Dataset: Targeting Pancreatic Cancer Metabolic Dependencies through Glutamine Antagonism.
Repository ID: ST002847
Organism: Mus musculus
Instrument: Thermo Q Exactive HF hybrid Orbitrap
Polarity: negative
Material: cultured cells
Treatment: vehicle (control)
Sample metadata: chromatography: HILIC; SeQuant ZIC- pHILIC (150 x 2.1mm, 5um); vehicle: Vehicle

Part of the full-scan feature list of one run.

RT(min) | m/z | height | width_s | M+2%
11.91 | 140.071 | 3.9e4 | 59 | -
11.91 | 78.065 | 3.5e4 | 8 | -
11.91 | 316.077 | 3.0e4 | 9 | -
11.91 | 194.868 | 2.6e4 | 15 | -
11.93 | 134.864 | 1.0e5 | 8 | -
11.93 | 218.066 | 9.7e4 | 25 | -
11.93 | 151.055 | 5.9e4 | 15 | -
11.93 | 208.019 | 5.2e4 | 19 | -
11.93 | 142.025 | 3.3e4 | 35 | -
11.95 | 94.962 | 1.1e5 | 9 | -
11.95 | 136.862 | 4.0e4 | 22 | -
11.95 | 78.945 | 3.9e4 | 13 | -
11.95 | 216.830 | 3.8e4 | 6 | -
11.95 | 157.050 | 3.5e4 | 39 | -
11.95 | 206.069 | 3.4e4 | 15 | -
11.97 | 351.093 | 3.9e4 | 8 | -
11.97 | 264.108 | 3.1e4 | 10 | -
11.97 | 224.803 | 3.0e4 | 21 | -
11.97 | 114.055 | 2.6e4 | 8 | -
12.00 | 94.996 | 1.1e5 | 13 | -
12.00 | 154.946 | 5.8e4 | 15 | -
12.00 | 89.041 | 5.5e4 | 36 | -
12.00 | 163.073 | 5.2e4 | 16 | -
12.00 | 111.007 | 3.5e4 | 6 | -
12.00 | 167.057 | 3.3e4 | 40 | -
12.00 | 168.049 | 3.2e4 | 24 | -
12.02 | 172.957 | 1.8e5 | 10 | -
12.02 | 154.947 | 5.5e4 | 11 | -
12.02 | 301.064 | 3.4e4 | 9 | -
12.04 | 272.053 | 1.1e5 | 14 | -
12.04 | 121.939 | 7.1e4 | 6 | -
12.04 | 95.960 | 4.5e4 | 28 | -
12.04 | 139.043 | 3.3e4 | 15 | -
12.07 | 136.861 | 1.5e5 | 7 | -
12.07 | 135.970 | 1.1e5 | 230 | -
12.07 | 121.942 | 6.9e4 | 6 | -
12.07 | 106.039 | 5.0e4 | 11 | -
12.07 | 121.965 | 4.9e4 | 9 | -
12.07 | 122.984 | 4.4e4 | 31 | -
12.07 | 78.055 | 4.3e4 | 6 | -
12.07 | 208.934 | 3.2e4 | 11 | -
12.07 | 213.991 | 3.1e4 | 8 | -
12.07 | 74.035 | 2.9e4 | 9 | -
12.07 | 74.012 | 2.6e4 | 16 | -
12.10 | 378.025 | 5.2e4 | 14 | -
12.10 | 267.071 | 4.5e4 | 17 | -
12.10 | 191.055 | 3.2e4 | 49 | -
12.12 | 91.049 | 1.7e5 | 12 | -
12.12 | 77.027 | 1.3e5 | 14 | -
12.12 | 287.049 | 1.2e5 | 10 | -
12.12 | 119.016 | 1.1e5 | 15 | -
12.12 | 126.904 | 8.2e4 | 92 | -
12.12 | 130.050 | 7.9e4 | 12 | -
12.12 | 159.022 | 4.1e4 | 15 | -
12.12 | 214.105 | 3.9e4 | 13 | -
12.12 | 216.829 | 3.4e4 | 12 | -
12.12 | 96.986 | 3.4e4 | 18 | -
12.12 | 92.030 | 2.7e4 | 16 | -
12.15 | 154.011 | 1.1e5 | 12 | -
12.15 | 292.059 | 1.0e5 | 10 | -
12.15 | 308.098 | 7.7e4 | 15 | -
12.15 | 89.036 | 7.0e4 | 12 | -
12.15 | 88.054 | 6.9e4 | 10 | -
12.15 | 121.920 | 6.3e4 | 7 | -
12.15 | 173.999 | 6.2e4 | 15 | -
12.15 | 88.025 | 5.6e4 | 16 | -
12.15 | 139.044 | 4.5e4 | 7 | -
12.15 | 119.029 | 4.2e4 | 14 | -
12.15 | 78.043 | 4.2e4 | 11 | -
12.15 | 487.768 | 4.1e4 | 10 | -
12.15 | 136.014 | 4.0e4 | 14 | -
12.15 | 196.000 | 3.6e4 | 13 | -
12.15 | 369.067 | 3.1e4 | 9 | -
12.17 | 121.942 | 8.4e4 | 11 | -
12.17 | 78.032 | 5.2e4 | 7 | -
12.17 | 91.037 | 3.9e4 | 46 | -
12.19 | 71.013 | 6.7e4 | 13 | -
12.19 | 78.054 | 6.3e4 | 11 | -
12.19 | 78.043 | 5.4e4 | 7 | -
12.19 | 580.044 | 4.4e4 | 15 | -
12.21 | 121.918 | 5.3e4 | 23 | -
12.21 | 78.031 | 5.2e4 | 17 | -
12.24 | 306.171 | 4.1e4 | 19 | -
12.24 | 142.025 | 2.7e4 | 36 | -
12.26 | 243.027 | 1.5e5 | 12 | -
12.26 | 479.127 | 5.1e4 | 10 | -
12.28 | 450.172 | 5.1e4 | 15 | -
12.28 | 78.054 | 4.1e4 | 9 | -
12.28 | 104.015 | 3.7e4 | 12 | -
12.28 | 537.132 | 3.3e4 | 11 | -
12.28 | 104.054 | 3.3e4 | 8 | -
12.30 | 487.099 | 5.8e4 | 14 | -
12.30 | 343.019 | 4.6e4 | 10 | -
12.32 | 228.949 | 1.3e5 | 11 | -
12.32 | 428.025 | 7.6e4 | 11 | -
12.32 | 161.045 | 6.1e4 | 24 | -
12.32 | 121.965 | 3.8e4 | 8 | -
12.34 | 212.962 | 1.7e5 | 10 | -
12.34 | 248.983 | 1.6e5 | 11 | -
12.34 | 401.024 | 1.3e5 | 9 | -
12.34 | 326.960 | 8.7e4 | 11 | -
12.34 | 171.045 | 3.4e4 | 17 | -
12.34 | 513.120 | 2.6e4 | 9 | -
12.36 | 291.083 | 1.2e5 | 13 | -
12.36 | 536.094 | 9.1e4 | 13 | -
12.36 | 121.962 | 4.2e4 | 6 | -
12.36 | 478.088 | 3.4e4 | 13 | -
12.36 | 481.011 | 2.7e4 | 8 | -
12.38 | 384.966 | 9.6e4 | 13 | -
12.38 | 269.089 | 8.9e4 | 14 | -
12.38 | 94.996 | 5.6e4 | 10 | -
12.38 | 288.978 | 5.5e4 | 11 | -
12.38 | 89.041 | 5.3e4 | 9 | -
12.38 | 121.939 | 4.5e4 | 5 | -
12.38 | 78.053 | 4.2e4 | 8 | -
12.38 | 571.126 | 4.1e4 | 10 | -
12.38 | 138.979 | 3.9e4 | 9 | -
12.38 | 157.050 | 2.8e4 | 36 | -
12.40 | 134.046 | 7.5e4 | 19 | -
12.40 | 392.951 | 2.9e4 | 14 | -
12.43 | 95.979 | 1.5e5 | 100 | -
12.43 | 247.093 | 1.1e5 | 12 | -
12.43 | 154.946 | 1.0e5 | 16 | -
12.43 | 106.040 | 8.9e4 | 5 | -
12.43 | 94.962 | 7.0e4 | 13 | -
12.43 | 121.940 | 5.1e4 | 5 | -
12.43 | 82.953 | 3.8e4 | 60 | -
12.43 | 305.977 | 3.3e4 | 12 | -
12.43 | 111.008 | 3.3e4 | 21 | -
12.45 | 243.098 | 1.3e5 | 10 | -
12.45 | 181.013 | 4.9e4 | 14 | -
12.45 | 163.073 | 3.8e4 | 9 | -
12.45 | 436.156 | 3.8e4 | 13 | -
12.45 | 78.053 | 3.0e4 | 9 | -
12.45 | 185.081 | 2.7e4 | 25 | -
12.45 | 136.042 | 2.7e4 | 4 | -
12.47 | 114.935 | 1.7e5 | 16 | -
12.47 | 605.799 | 5.1e4 | 9 | -
12.47 | 204.051 | 4.5e4 | 12 | -
12.49 | 391.021 | 6.8e4 | 9 | -
12.49 | 260.023 | 3.2e4 | 19 | -
12.49 | 68.049 | 2.8e4 | 16 | -
12.51 | 210.028 | 1.8e5 | 9 | -
12.51 | 606.343 | 6.2e4 | 8 | -
12.51 | 232.010 | 4.2e4 | 12 | -
12.51 | 303.034 | 3.7e4 | 17 | -
12.51 | 121.962 | 3.7e4 | 7 | -
12.51 | 192.017 | 2.9e4 | 10 | -
12.51 | 216.830 | 2.8e4 | 27 | -
12.54 | 190.017 | 1.1e5 | 17 | -
12.54 | 194.024 | 1.1e5 | 17 | -
12.54 | 628.054 | 1.1e5 | 14 | -
12.54 | 106.040 | 9.8e4 | 7 | -
12.54 | 605.807 | 5.9e4 | 13 | -
12.54 | 116.933 | 5.0e4 | 44 | -
12.54 | 606.351 | 4.7e4 | 12 | -
12.54 | 172.024 | 4.1e4 | 56 | -
12.54 | 280.020 | 3.1e4 | 12 | -
12.56 | 322.044 | 6.0e4 | 16 | -
12.56 | 71.053 | 5.4e4 | 14 | -
12.56 | 196.866 | 4.9e4 | 26 | -
12.56 | 121.943 | 4.4e4 | 5 | -
12.56 | 78.054 | 4.4e4 | 5 | -
12.56 | 121.964 | 3.9e4 | 9 | -
12.56 | 493.025 | 3.8e4 | 12 | -
12.56 | 78.032 | 3.6e4 | 5 | -
12.56 | 341.003 | 3.0e4 | 13 | -
12.58 | 96.951 | 1.9e5 | 8 | -
12.58 | 121.919 | 4.6e4 | 15 | -
12.58 | 483.041 | 4.2e4 | 12 | -
12.58 | 167.057 | 2.7e4 | 22 | -
12.60 | 78.945 | 8.1e4 | 4 | -
12.60 | 121.941 | 6.0e4 | 8 | -
12.60 | 121.963 | 4.7e4 | 7 | -
12.60 | 427.024 | 3.5e4 | 22 | -
12.62 | 121.918 | 4.5e4 | 5 | -
12.62 | 78.031 | 4.3e4 | 14 | -
12.62 | 78.053 | 4.0e4 | 5 | -
12.62 | 428.035 | 3.4e4 | 12 | -
12.62 | 248.972 | 3.3e4 | 20 | -
12.64 | 460.085 | 1.1e5 | 14 | -
12.64 | 78.054 | 4.2e4 | 8 | -
12.64 | 91.005 | 4.0e4 | 25 | -
12.64 | 662.155 | 3.5e4 | 16 | -
12.67 | 96.985 | 1.8e5 | 16 | -
12.67 | 365.999 | 1.0e5 | 11 | -
12.67 | 134.864 | 6.3e4 | 5 | -
12.67 | 422.900 | 4.8e4 | 12 | -
12.67 | 78.032 | 4.7e4 | 8 | -
12.67 | 618.083 | 4.5e4 | 11 | -
12.67 | 157.122 | 3.7e4 | 48 | -
12.67 | 169.097 | 2.8e4 | 20 | -
12.69 | 440.910 | 1.2e5 | 11 | -
12.69 | 121.944 | 7.2e4 | 7 | -
12.69 | 78.033 | 6.0e4 | 10 | -
12.69 | 89.041 | 5.7e4 | 9 | -
12.69 | 362.933 | 5.6e4 | 8 | -
12.69 | 121.966 | 5.6e4 | 5 | -
12.69 | 78.044 | 4.8e4 | 5 | -
12.69 | 98.972 | 4.5e4 | 11 | -
